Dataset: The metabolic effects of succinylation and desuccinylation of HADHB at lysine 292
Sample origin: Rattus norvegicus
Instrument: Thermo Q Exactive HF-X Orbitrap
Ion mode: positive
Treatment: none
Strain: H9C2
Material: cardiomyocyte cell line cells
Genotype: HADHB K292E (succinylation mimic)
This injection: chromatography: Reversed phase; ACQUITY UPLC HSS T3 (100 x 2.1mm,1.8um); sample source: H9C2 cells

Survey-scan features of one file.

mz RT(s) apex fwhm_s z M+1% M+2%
124.0870 495 4.7e6 8 - - -
791.5905 498 9.3e5 13 - - -
761.5931 500 1.9e6 9 - - -
964.7107 502 1.8e6 5 1 54 19
969.6664 502 7.8e5 6 1 61 18
925.6490 503 1.6e6 5 1 50 14
920.6815 503 3.3e6 7 1 52 18
941.6191 503 9.9e5 6 1 39 21
876.6657 504 4.9e6 5 1 51 16
881.6185 504 2.4e6 6 1 50 15
818.6237 504 8.0e5 6 1 45 -
898.5941 504 7.6e5 6 1 43 11
832.6360 505 4.4e6 5 1 52 -
837.5895 505 2.6e6 5 1 48 -
85.0766 505 1.0e6 6 - - -
774.5999 505 9.3e5 10 - - -
853.5591 506 1.3e6 6 1 49 22
788.6106 506 2.7e6 7 1 44 12
793.5665 506 1.5e6 5 1 43 -
140.0819 508 5.7e6 3 - - -
113.0711 508 4.3e6 3 - - -
83.0609 508 3.7e6 3 1 6 -
369.3529 508 3.2e6 3 - - -
125.0838 508 3.0e6 4 - - -
150.1027 508 2.9e6 3 - - -
112.0507 508 2.4e6 3 - - -
163.0981 508 2.3e6 3 - - -
85.0765 508 1.4e6 12 - - -
88.0763 508 1.3e6 3 - - -
137.0459 508 1.2e6 7 - - -
165.1138 508 1.0e6 3 - - -
95.0607 508 9.9e5 3 - - -
114.0664 508 9.9e5 3 - - -
122.0718 508 9.3e5 3 - - -
110.0717 508 9.0e5 3 - - -
99.0557 508 8.3e5 8 - - -
114.0917 508 7.6e5 4 - - -
136.0870 508 6.3e5 5 - - -
109.0764 508 6.3e5 3 - - -
708.5129 513 1.1e6 8 1 47 14
760.5900 513 4.8e6 8 1 47 -
113.0712 516 2.5e6 3 - - -
85.0403 516 2.0e6 5 - - -
81.0453 516 1.6e6 3 - - -
140.0821 516 1.4e6 3 - - -
123.0795 516 6.1e5 5 - - -
83.0610 518 2.2e6 2 - - -
138.1028 520 7.8e5 26 1 7 -
126.1026 520 7.2e5 26 - - -
730.5346 524 8.1e6 6 1 28 -
146.9800 524 7.5e6 4 - - -
97.0764 524 7.3e6 29 - - -
738.5456 524 6.9e6 2 - - -
836.6170 524 6.0e6 4 - - -
770.5727 524 6.0e6 5 - - -
101.0713 524 5.3e6 4 - - -
227.1260 524 5.2e6 20 - - -
98.0715 524 4.5e6 2 - - -
716.5644 524 4.1e6 5 - - -
85.0766 524 3.1e6 2 - - -
127.1233 524 3.0e6 39 - - -
764.5235 524 2.5e6 7 - - -
776.5548 525 8.4e6 7 1 45 -
663.4524 525 8.1e6 3 1 48 -
722.5097 525 7.8e6 5 1 32 -
429.2408 525 7.7e6 2 - - -
720.5467 525 6.0e6 5 - - -
744.5565 525 5.8e6 7 - - -
772.5876 525 4.9e6 5 1 46 -
454.2924 525 3.7e6 4 - - -
84.5077 525 3.2e6 6 - - -
241.0501 525 2.9e6 4 - - -
721.5597 525 2.7e6 7 - - -
308.0907 525 2.7e6 10 - - -
78.1734 525 2.5e6 6 - - -
701.5632 525 2.4e6 7 - - -
689.5608 525 2.3e6 7 - - -
84.5106 525 1.8e6 6 - - -
78.1758 525 1.5e6 5 - - -
84.2839 525 1.4e6 4 - - -
433.3367 525 1.4e6 5 - - -
726.5464 525 7.5e6 5 - - -
313.9631 525 6.4e6 3 - - -
205.0169 525 6.0e6 3 - - -
466.3292 525 5.9e6 4 - - -
406.7466 525 5.6e6 4 - - -
372.9642 525 5.4e6 2 - - -
374.9626 525 4.6e6 2 - - -
398.7619 525 4.6e6 5 - - -
209.0137 525 4.4e6 3 - - -
110.0112 525 4.3e6 8 - - -
769.5635 525 4.2e6 5 - - -
99.5317 525 4.2e6 4 - - -
172.9757 525 3.9e6 4 - - -
154.9784 525 3.6e6 7 - - -
130.0350 525 3.3e6 3 - - -
394.7479 525 3.2e6 5 - - -
91.0092 525 3.2e6 4 - - -
143.9811 525 3.0e6 4 - - -
745.5507 525 2.9e6 6 - - -
92.5039 525 2.7e6 4 - - -
98.9620 525 2.6e6 4 - - -
704.5248 525 2.4e6 5 - - -
464.3141 525 2.4e6 4 - - -
127.0341 525 2.0e6 7 - - -
719.5354 525 1.7e6 5 - - -
184.0729 526 8.0e6 7 - - -
478.3284 526 7.4e6 4 - - -
121.0235 526 7.2e6 4 - - -
401.7648 526 7.2e6 3 2 33 -
774.5307 526 5.2e6 4 - - -
402.7348 526 4.9e6 4 - - -
420.7617 526 4.8e6 5 - - -
778.5704 526 4.6e6 5 - - -
718.5831 526 4.6e6 5 - - -
242.2842 526 4.5e6 6 - - -
393.7389 526 4.5e6 7 - - -
115.9645 526 4.0e6 5 - - -
137.5298 526 3.9e6 30 - - -
412.7772 526 3.8e6 4 - - -
371.2658 526 3.8e6 3 - - -
385.7543 526 3.5e6 6 - - -
270.3154 526 3.4e6 6 - - -
702.5515 526 3.1e6 8 - - -
134.5298 526 3.0e6 3 - - -
432.7622 526 2.9e6 4 - - -
792.5600 526 2.9e6 5 - - -
504.3428 526 2.6e6 5 - - -
124.5438 526 2.4e6 3 - - -
381.7422 526 2.3e6 4 - - -
330.3376 526 2.2e6 4 - - -
445.4076 526 2.1e6 7 - - -
417.3414 526 1.7e6 4 - - -
84.6193 526 1.5e6 4 - - -
407.3857 526 1.4e6 4 - - -
237.9446 527 3.7e6 9 - - -
93.5041 527 3.0e6 7 - - -
343.2872 527 2.6e6 4 - - -
252.0194 527 2.1e6 24 - - -
438.2989 527 1.9e6 6 - - -
282.2793 527 1.8e6 10 - - -
217.9794 527 1.7e6 8 - - -
774.6069 527 1.7e6 8 - - -
153.0405 527 1.4e6 10 - - -
130.4921 528 7.1e6 35 - - -
369.3526 528 6.6e6 16 1 28 -
115.0160 528 5.4e6 7 - - -
338.3415 528 4.4e6 16 - - -
413.7812 528 2.2e6 8 - - -
289.1391 528 1.7e6 6 - - -
389.7265 528 1.5e6 6 - - -
396.3316 528 1.5e6 10 - - -
94.5028 528 1.4e6 6 - - -
204.9950 528 8.4e6 12 - - -
206.9918 528 4.3e6 10 - - -
208.9911 528 3.0e6 11 - - -
150.0052 528 2.4e6 16 - - -
256.2641 528 2.0e6 17 - - -
160.0105 528 1.5e6 7 - - -
284.2953 529 2.1e6 18 - - -
129.1387 529 2.0e6 26 - - -
146.1656 529 1.7e6 7 - - -
162.9846 529 1.2e6 7 - - -
112.1123 530 1.3e6 29 - - -
112.8959 530 8.6e5 5 - - -
84.0448 531 6.1e6 31 - - -
150.5055 531 3.4e6 19 - - -
236.9569 531 2.6e6 44 - - -
348.0703 531 2.5e6 17 - - -
149.5055 531 1.9e6 22 - - -
148.0603 531 1.2e6 9 - - -
137.0376 531 1.8e6 23 - - -
173.0789 533 1.1e6 9 - - -
519.1421 533 9.2e5 6 - - -
591.9813 534 8.3e6 23 - - -
761.5849 534 4.4e6 7 - - -
147.0308 534 4.2e6 27 - - -
193.0062 534 3.3e6 20 - - -
759.5679 534 2.7e6 4 - - -
549.9670 534 2.6e6 23 - - -
151.5069 534 1.8e6 19 - - -
129.9926 534 1.3e6 18 - - -
113.1075 534 1.1e6 34 - - -
187.0359 534 9.5e5 8 - - -
612.1816 534 8.3e5 7 - - -
881.8857 534 2.3e6 5 - - -
343.4748 534 1.3e6 18 - - -
339.3446 535 1.4e6 7 - - -
277.9710 535 1.3e6 26 - - -
115.0756 535 1.1e6 7 - - -
296.9258 536 7.3e6 22 1 16 -
165.9830 536 5.6e6 31 - - -
307.5103 536 3.5e6 13 - - -
218.9846 536 2.2e6 40 - - -
365.4822 536 1.6e6 17 - - -
357.9315 536 1.6e6 18 - - -
131.0349 536 1.6e6 3 - - -
114.0554 536 1.2e6 13 - - -
881.4881 537 5.1e6 9 - - -
139.4972 537 2.3e6 31 - - -
